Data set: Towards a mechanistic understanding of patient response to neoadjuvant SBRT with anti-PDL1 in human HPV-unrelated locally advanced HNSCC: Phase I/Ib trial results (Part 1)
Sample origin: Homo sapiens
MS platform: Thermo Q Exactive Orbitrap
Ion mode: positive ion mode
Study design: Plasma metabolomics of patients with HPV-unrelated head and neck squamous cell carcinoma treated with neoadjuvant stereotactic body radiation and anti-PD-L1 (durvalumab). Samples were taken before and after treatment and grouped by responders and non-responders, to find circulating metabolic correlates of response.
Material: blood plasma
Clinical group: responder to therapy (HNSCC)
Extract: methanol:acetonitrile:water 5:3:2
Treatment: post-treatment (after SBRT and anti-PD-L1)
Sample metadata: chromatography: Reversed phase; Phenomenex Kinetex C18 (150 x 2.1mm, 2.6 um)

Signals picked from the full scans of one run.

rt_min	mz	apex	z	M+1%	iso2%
4.06	196.523	2.1e5	-	-	-
4.06	479.046	5.5e4	-	-	-
4.06	126.055	2.8e5	-	-	-
4.06	872.184	1.5e5	1	55	-
4.06	469.177	1.2e5	-	-	-
4.06	488.998	7.3e4	-	-	-
4.06	696.014	5.4e4	-	-	-
4.06	127.075	4.4e4	-	-	-
4.06	594.157	4.3e4	-	-	-
4.06	114.063	4.2e4	-	-	-
4.06	168.016	4.0e4	-	-	-
4.06	180.102	3.5e4	-	-	-
4.07	158.037	3.0e5	-	-	-
4.07	536.165	2.2e5	-	-	-
4.07	660.082	1.7e5	1	39	-
4.07	303.023	1.2e5	-	-	-
4.07	387.035	1.0e5	-	-	-
4.07	928.193	7.0e4	-	-	-
4.07	116.053	6.9e4	-	-	-
4.07	365.996	5.2e4	-	-	-
4.07	662.056	4.4e4	-	-	-
4.07	695.021	4.1e4	-	-	-
4.07	165.091	3.6e4	-	-	-
4.07	88.040	3.0e5	-	-	-
4.07	149.071	8.3e4	-	-	-
4.07	343.046	8.2e4	-	-	-
4.07	103.039	5.0e4	-	-	-
4.07	112.039	4.8e4	-	-	-
4.07	379.990	3.8e4	-	-	-
4.07	166.050	3.5e4	-	-	-
4.07	481.157	3.0e4	-	-	-
4.08	99.045	1.0e5	-	-	-
4.08	131.053	8.6e4	-	-	-
4.08	139.112	4.7e4	-	-	-
4.08	162.076	4.2e4	-	-	-
4.08	185.023	3.7e4	-	-	-
4.08	87.092	3.4e4	-	-	-
4.08	641.107	2.9e5	-	-	-
4.08	636.104	2.8e5	1	29	-
4.08	708.037	2.8e5	-	-	-
4.08	585.187	2.7e5	-	-	-
4.08	292.960	1.7e5	-	-	-
4.08	814.178	1.6e5	1	35	-
4.08	610.183	1.4e5	-	-	-
4.08	694.019	1.3e5	-	-	-
4.08	146.045	1.2e5	-	-	-
4.08	643.102	1.1e5	-	-	-
4.08	382.989	9.5e4	-	-	-
4.08	110.522	9.0e4	-	-	-
4.08	324.002	8.7e4	-	-	-
4.08	140.070	8.6e4	-	-	-
4.08	299.055	6.9e4	-	-	-
4.08	157.122	5.3e4	-	-	-
4.08	383.965	5.2e4	-	-	-
4.08	200.128	5.0e4	-	-	-
4.08	687.016	4.9e4	-	-	-
4.08	172.977	4.8e4	-	-	-
4.08	79.477	4.0e4	-	-	-
4.08	180.065	4.0e4	-	-	-
4.09	124.039	3.1e5	-	-	-
4.09	94.546	2.0e5	-	-	-
4.09	383.982	1.7e5	-	-	-
4.09	293.232	1.4e5	-	-	-
4.09	676.046	1.3e5	-	-	-
4.09	94.547	1.2e5	-	-	-
4.09	300.024	9.0e4	-	-	-
4.09	689.015	7.3e4	-	-	-
4.09	675.079	5.1e4	-	-	-
4.09	168.102	4.5e4	-	-	-
4.09	123.081	4.3e4	-	-	-
4.09	128.082	4.1e4	-	-	-
4.09	150.077	3.9e4	-	-	-
4.09	110.009	3.9e4	-	-	-
4.09	185.056	3.8e4	-	-	-
4.09	139.087	3.7e4	-	-	-
4.09	101.048	3.5e4	-	-	-
4.10	88.040	2.3e5	-	-	-
4.10	85.068	5.2e4	-	-	-
4.10	538.164	5.2e4	-	-	-
4.10	241.074	4.0e4	-	-	-
4.10	443.986	3.5e4	-	-	-
4.10	111.521	3.2e4	-	-	-
4.10	233.077	3.0e4	-	-	-
4.11	285.041	3.6e4	-	-	-
4.12	190.090	2.1e5	-	-	-
4.12	674.076	1.9e5	-	-	-
4.12	363.035	1.2e5	-	-	-
4.12	709.040	7.2e4	-	-	-
4.12	70.041	6.4e4	-	-	-
4.12	82.023	4.9e4	-	-	-
4.12	91.028	4.7e4	-	-	-
4.12	391.284	4.2e4	-	-	-
4.12	521.137	3.5e4	-	-	-
4.12	368.994	7.2e4	-	-	-
4.13	114.074	6.4e4	-	-	-
4.13	290.304	2.1e5	-	-	-
4.13	176.512	5.3e4	-	-	-
4.13	157.061	3.8e4	-	-	-
4.13	925.094	3.7e4	-	-	-
4.14	264.181	4.8e4	-	-	-
4.14	233.138	4.0e4	-	-	-
4.14	195.138	3.4e4	-	-	-
4.14	290.312	2.3e5	-	-	-
4.14	295.924	2.3e5	-	-	-
4.14	190.071	1.6e5	-	-	-
4.14	263.086	1.4e5	-	-	-
4.14	292.964	1.1e5	-	-	-
4.14	676.073	7.5e4	-	-	-
4.14	332.205	7.0e4	-	-	-
4.14	642.109	6.8e4	-	-	-
4.14	293.238	6.7e4	-	-	-
4.14	146.060	4.1e4	-	-	-
4.14	171.102	3.6e4	-	-	-
4.14	111.067	3.4e4	-	-	-
4.14	200.128	3.4e4	-	-	-
4.14	164.070	2.7e4	-	-	-
4.15	952.171	8.9e4	-	-	-
4.15	98.014	4.8e4	-	-	-
4.15	264.089	4.5e4	-	-	-
4.15	170.117	4.4e4	-	-	-
4.15	157.537	4.4e4	-	-	-
4.15	933.195	3.9e4	-	-	-
4.15	111.081	3.6e4	-	-	-
4.15	155.993	3.6e4	-	-	-
4.15	183.138	3.1e4	-	-	-
4.16	174.112	3.6e4	-	-	-
4.16	166.528	7.3e4	-	-	-
4.16	357.066	4.9e4	-	-	-
4.16	174.128	4.1e4	-	-	-
4.16	595.136	3.4e4	-	-	-
4.17	293.229	1.2e5	-	-	-
4.17	527.183	8.2e4	-	-	-
4.17	110.522	7.9e4	-	-	-
4.17	152.995	5.7e4	-	-	-
4.17	297.108	4.2e4	-	-	-
4.17	156.077	4.0e4	-	-	-
4.17	195.102	2.9e4	-	-	-
4.17	221.994	3.1e4	-	-	-
4.18	123.049	9.1e4	-	-	-
4.18	114.559	4.9e4	-	-	-
4.18	70.041	3.7e4	-	-	-
4.18	667.174	5.5e4	-	-	-
4.19	138.091	4.1e4	-	-	-
4.19	207.033	4.1e4	-	-	-
4.19	333.050	3.7e4	-	-	-
4.19	130.123	3.3e4	-	-	-
4.20	124.040	2.2e5	-	-	-
4.20	623.135	1.7e5	-	-	-
4.20	89.507	1.6e5	-	-	-
4.20	110.522	1.2e5	-	-	-
4.20	293.234	1.1e5	-	-	-
4.20	199.069	8.3e4	-	-	-
4.20	145.097	7.9e4	-	-	-
4.20	175.533	6.3e4	-	-	-
4.20	175.511	6.0e4	-	-	-
4.20	877.277	5.8e4	-	-	-
4.20	281.051	5.3e4	-	-	-
4.20	144.138	4.7e4	-	-	-
4.20	369.025	4.2e4	-	-	-
4.20	317.063	3.5e4	-	-	-
4.20	206.067	3.0e4	-	-	-
4.20	99.081	2.9e4	-	-	-
4.20	709.040	2.8e4	-	-	-
4.21	332.048	6.3e4	-	-	-
4.21	249.108	5.5e4	-	-	-
4.21	171.138	4.7e4	-	-	-
4.21	99.092	4.6e4	-	-	-
4.21	162.065	4.3e4	-	-	-
4.21	481.157	4.2e4	-	-	-
4.21	180.102	3.8e4	-	-	-
4.21	140.070	7.5e4	-	-	-
4.21	704.211	3.8e4	-	-	-
4.21	165.091	3.4e4	-	-	-
4.21	429.089	3.4e4	-	-	-
4.22	204.087	5.9e4	-	-	-
4.22	358.021	4.7e4	-	-	-
4.22	391.284	4.5e4	-	-	-
4.22	388.019	4.4e4	-	-	-
4.22	323.020	4.1e4	-	-	-
4.22	83.487	4.0e4	-	-	-
4.22	146.060	3.7e4	-	-	-
4.22	144.085	3.5e4	-	-	-
4.22	118.032	3.4e4	-	-	-
4.22	171.102	3.2e4	-	-	-
4.22	317.084	1.8e5	-	-	-
4.22	307.113	9.3e4	-	-	-
4.22	94.547	9.2e4	-	-	-
4.22	113.108	5.8e4	-	-	-
4.22	510.186	3.8e4	-	-	-
4.22	87.081	3.7e4	-	-	-
4.22	198.992	3.3e4	-	-	-
4.22	150.091	3.0e4	-	-	-
4.22	538.145	2.7e4	-	-	-
4.23	166.528	4.4e4	-	-	-
4.23	137.096	4.4e4	-	-	-
4.23	205.118	4.1e4	-	-	-
4.23	194.081	4.1e4	-	-	-
4.23	612.183	4.0e4	-	-	-
4.23	108.056	3.7e4	-	-	-
4.23	70.041	3.5e4	-	-	-
4.23	158.986	3.4e4	-	-	-
4.23	354.013	3.1e4	-	-	-
4.23	253.216	3.0e4	-	-	-
4.23	152.082	2.9e4	-	-	-
4.23	242.982	3.4e4	-	-	-
4.23	82.023	2.6e4	-	-	-
4.24	287.149	4.4e4	-	-	-
4.24	82.015	3.0e4	-	-	-
4.24	181.026	2.9e4	-	-	-
4.24	107.086	2.8e4	-	-	-
4.24	140.070	8.5e4	-	-	-
4.24	297.243	3.4e4	-	-	-
4.25	299.080	4.0e4	-	-	-
4.25	127.058	2.9e4	-	-	-
4.25	152.036	2.6e4	-	-	-
4.25	133.101	2.5e4	-	-	-
4.26	146.980	4.2e4	-	-	-
4.26	188.536	3.2e4	-	-	-
4.27	290.308	1.6e5	-	-	-
4.27	110.009	3.3e4	-	-	-
4.27	300.024	3.2e4	-	-	-
4.27	69.071	2.5e4	-	-	-
4.27	173.030	8.9e4	-	-	-
4.27	268.979	3.7e4	-	-	-
4.27	183.138	2.4e4	-	-	-
4.27	383.965	2.4e4	-	-	-
4.28	123.117	3.7e4	-	-	-
4.28	174.514	3.1e4	-	-	-
4.28	127.075	5.0e4	-	-	-
4.29	120.045	4.2e4	-	-	-
4.29	132.068	4.0e4	-	-	-
4.29	200.128	3.8e4	-	-	-
4.29	624.138	3.7e4	-	-	-
4.29	241.074	3.1e4	-	-	-
4.29	185.154	2.9e4	-	-	-
4.29	290.304	1.6e5	-	-	-
4.29	199.029	9.8e4	-	-	-
4.29	321.023	6.3e4	-	-	-
4.29	182.092	2.9e4	-	-	-
4.30	292.964	7.8e4	-	-	-
4.30	607.169	5.5e4	-	-	-
4.30	352.015	4.8e4	-	-	-
4.30	98.014	4.2e4	-	-	-
4.30	391.284	4.1e4	-	-	-
4.30	178.086	3.8e4	-	-	-
4.30	166.050	3.6e4	-	-	-
4.30	661.084	2.9e4	-	-	-
4.31	87.081	3.9e4	-	-	-
4.31	692.015	3.1e4	-	-	-
4.32	184.097	4.1e4	-	-	-
4.32	111.066	3.5e4	-	-	-
4.32	188.536	3.0e4	-	-	-
4.32	303.023	2.8e4	-	-	-
4.32	205.118	2.6e4	-	-	-
4.32	168.102	4.2e4	-	-	-
4.33	137.060	3.8e4	-	-	-
4.33	75.101	3.4e4	-	-	-
4.33	300.024	3.3e4	-	-	-
4.33	148.097	3.1e4	-	-	-
4.33	173.117	2.7e4	-	-	-
4.34	629.153	5.1e4	-	-	-
4.34	128.082	3.9e4	-	-	-
4.34	70.041	3.7e4	-	-	-
4.34	196.097	3.6e4	-	-	-
4.34	203.102	3.6e4	-	-	-
4.34	88.113	3.1e4	-	-	-
4.34	174.112	2.7e4	-	-	-
4.34	83.082	2.5e4	-	-	-
4.34	295.932	9.9e4	-	-	-
4.34	181.988	4.7e4	-	-	-
4.34	99.092	4.3e4	-	-	-
4.34	137.071	3.4e4	-	-	-
4.34	175.512	3.2e4	-	-	-
4.34	146.060	2.6e4	-	-	-
4.35	165.091	3.8e4	-	-	-
4.35	158.538	3.8e4	-	-	-
4.35	125.530	3.4e4	-	-	-
4.35	71.061	2.8e4	-	-	-
4.36	124.040	2.0e5	-	-	-
4.36	141.055	3.0e4	-	-	-
4.37	103.059	2.4e4	-	-	-
4.37	175.513	3.9e4	-	-	-
4.38	290.309	1.4e5	-	-	-
4.38	257.074	1.4e5	-	-	-
4.38	293.235	8.3e4	-	-	-
4.38	110.522	7.1e4	-	-	-
4.38	704.211	4.0e4	-	-	-
4.38	510.186	3.8e4	-	-	-
4.38	233.138	3.4e4	-	-	-
4.38	197.153	3.3e4	-	-	-
4.38	538.146	3.2e4	-	-	-
4.38	228.232	3.0e4	-	-	-
4.38	135.117	3.0e4	-	-	-
4.38	335.118	2.8e4	-	-	-
4.38	183.102	2.7e4	-	-	-
4.38	206.067	2.7e4	-	-	-
4.38	150.027	2.6e4	-	-	-
4.38	357.066	2.6e4	-	-	-
4.38	952.168	2.4e4	-	-	-
4.38	140.070	7.0e4	-	-	-
4.38	137.065	4.9e4	-	-	-
4.38	658.223	4.6e4	-	-	-
4.38	168.016	4.6e4	-	-	-
4.38	586.191	4.5e4	-	-	-
4.38	353.036	4.2e4	-	-	-
4.38	667.174	3.5e4	-	-	-
4.38	129.074	3.3e4	-	-	-
4.38	131.534	3.2e4	-	-	-
4.38	202.107	3.1e4	-	-	-
4.38	281.247	3.1e4	-	-	-
4.38	447.099	3.1e4	-	-	-
4.38	70.041	2.9e4	-	-	-
4.38	121.101	2.8e4	-	-	-
4.38	198.992	2.6e4	-	-	-
4.38	335.019	2.6e4	-	-	-
4.41	97.065	3.2e4	-	-	-
4.41	140.070	6.3e4	-	-	-
4.41	83.039	3.5e4	-	-	-
4.41	140.034	3.3e4	-	-	-
4.41	137.096	3.1e4	-	-	-
4.41	211.169	2.8e4	-	-	-
4.41	214.122	2.5e4	-	-	-
4.42	350.014	6.2e4	-	-	-
4.42	120.045	2.5e4	-	-	-
4.42	125.043	2.1e4	-	-	-
4.43	447.099	2.9e4	-	-	-
4.43	146.060	2.6e4	-	-	-
4.45	290.313	5.0e4	-	-	-
4.45	382.990	3.4e4	-	-	-
4.45	174.076	2.7e4	-	-	-
4.45	88.113	2.6e4	-	-	-
4.45	132.004	2.6e4	-	-	-
4.45	130.077	2.2e4	-	-	-
4.45	324.002	3.5e4	-	-	-
4.45	141.055	3.4e4	-	-	-
4.45	82.015	3.4e4	-	-	-
4.45	166.050	3.1e4	-	-	-
4.45	242.982	3.1e4	-	-	-
4.46	135.117	3.1e4	-	-	-
4.46	256.263	2.5e4	-	-	-
4.47	203.102	4.3e4	-	-	-
4.47	170.117	3.8e4	-	-	-
4.47	125.038	3.2e4	-	-	-
4.47	391.108	2.8e4	-	-	-
4.47	253.216	2.6e4	-	-	-
4.47	131.070	2.5e4	-	-	-
4.47	137.987	2.5e4	-	-	-
4.48	83.038	4.3e4	-	-	-
4.48	353.035	3.3e4	-	-	-
4.48	185.117	3.0e4	-	-	-
4.48	181.988	3.0e4	-	-	-
4.48	151.087	2.6e4	-	-	-
4.48	152.995	2.9e4	-	-	-
4.48	157.988	2.6e4	-	-	-
4.48	125.964	2.5e4	-	-	-
4.49	121.101	3.0e4	-	-	-
4.49	69.034	2.9e4	-	-	-
4.49	132.068	2.6e4	-	-	-
4.49	290.303	8.8e4	-	-	-
4.49	175.533	4.9e4	-	-	-
4.49	156.077	3.1e4	-	-	-
4.49	147.076	3.0e4	-	-	-
4.49	338.017	2.7e4	-	-	-
4.50	295.932	8.4e4	-	-	-
4.50	372.022	7.7e4	-	-	-
4.50	152.036	3.1e4	-	-	-
4.50	185.983	2.6e4	-	-	-
4.50	360.150	2.2e4	-	-	-
4.51	99.014	2.8e4	-	-	-
4.51	150.027	2.5e4	-	-	-
4.51	355.012	9.1e4	-	-	-
4.51	357.008	4.6e4	-	-	-
4.51	335.118	3.1e4	-	-	-
4.51	352.015	3.1e4	-	-	-
4.51	730.243	3.0e4	-	-	-
4.51	180.990	2.9e4	-	-	-
4.51	198.992	2.6e4	-	-	-
4.52	373.016	3.4e4	-	-	-
4.52	237.221	2.8e4	-	-	-
4.52	181.026	1.9e4	-	-	-
4.54	510.186	3.2e4	-	-	-
4.54	335.019	2.5e4	-	-	-
4.54	158.986	2.9e4	-	-	-
4.54	106.050	2.7e4	-	-	-
4.55	235.133	3.1e4	-	-	-
4.56	111.044	3.0e5	-	-	-
4.56	140.070	9.0e4	-	-	-
4.56	612.182	3.6e4	-	-	-
4.56	357.066	3.3e4	-	-	-
4.56	331.284	3.2e4	-	-	-
4.56	171.993	2.5e4	-	-	-
4.56	297.242	2.5e4	-	-	-
4.57	156.093	3.8e4	-	-	-
4.57	128.107	1.9e5	-	-	-
4.57	142.123	9.2e4	-	-	-
4.57	156.102	8.7e4	-	-	-
4.57	138.091	6.5e4	-	-	-
4.57	112.067	5.8e4	-	-	-
4.57	290.304	5.5e4	-	-	-
4.57	292.963	3.7e4	-	-	-
